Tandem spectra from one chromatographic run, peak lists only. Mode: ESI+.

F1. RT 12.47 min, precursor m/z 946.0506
masses = [226.955, 227.953, 229.078, 349.210, 353.107, 391.297, 404.241, 430.914, 450.298, 466.534, 467.535, 468.540, 480.506, 498.907, 552.298, 566.875, 584.250, 590.434, 607.414, 661.387, 667.503, 702.862, 787.534, 811.463, 839.649, 842.835, 906.796, 908.494];
heights = [83, 92, 97, 108, 92, 92, 94, 191, 92, 1000, 607, 119, 85, 117, 88, 151, 90, 85, 90, 99, 83, 135, 83, 88, 88, 92, 155, 92];

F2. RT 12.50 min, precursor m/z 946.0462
masses = [158.966, 211.992, 226.952, 239.078, 242.928, 243.944, 294.940, 343.100, 362.928, 371.154, 438.506, 447.377, 466.533, 467.538, 468.543, 478.283, 482.453, 522.606, 540.922, 588.531, 634.887, 665.623, 678.455, 811.455, 811.531, 812.439, 942.691, 943.641];
heights = [67, 51, 132, 51, 50, 61, 48, 56, 90, 51, 64, 50, 1000, 399, 220, 48, 64, 50, 75, 50, 57, 51, 57, 66, 51, 62, 61, 60];

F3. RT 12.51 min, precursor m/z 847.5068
masses = [158.967, 226.955, 280.111, 362.929, 389.251, 430.916, 486.207, 494.573, 498.913, 515.244, 521.264, 531.248, 532.251, 559.240, 560.235, 591.265, 592.267, 634.881, 702.896, 770.848, 785.618, 802.636, 843.714, 844.538, 844.608, 844.703, 845.616, 847.508];
heights = [94, 307, 45, 100, 54, 71, 52, 56, 73, 50, 75, 119, 88, 82, 86, 296, 126, 49, 63, 46, 55, 47, 96, 52, 55, 50, 220, 1000];

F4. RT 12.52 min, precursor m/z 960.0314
masses = [158.964, 217.993, 226.955, 228.959, 242.948, 295.938, 309.277, 315.122, 389.204, 414.116, 452.522, 467.522, 480.517, 481.523, 481.568, 482.535, 483.567, 494.571, 495.566, 515.282, 621.413, 671.566, 687.452, 714.755, 760.824, 788.361, 828.784, 956.725];
heights = [107, 80, 356, 95, 88, 91, 91, 82, 93, 78, 202, 101, 1000, 211, 128, 133, 114, 101, 116, 103, 88, 82, 82, 78, 118, 80, 109, 149];

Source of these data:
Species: Cyanobacteria
Mass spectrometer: maXis
Preparation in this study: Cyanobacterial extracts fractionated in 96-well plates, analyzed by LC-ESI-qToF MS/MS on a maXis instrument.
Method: LC-ESI-qToF MS/MS, maXis
Study: Cyanobacteria
Repository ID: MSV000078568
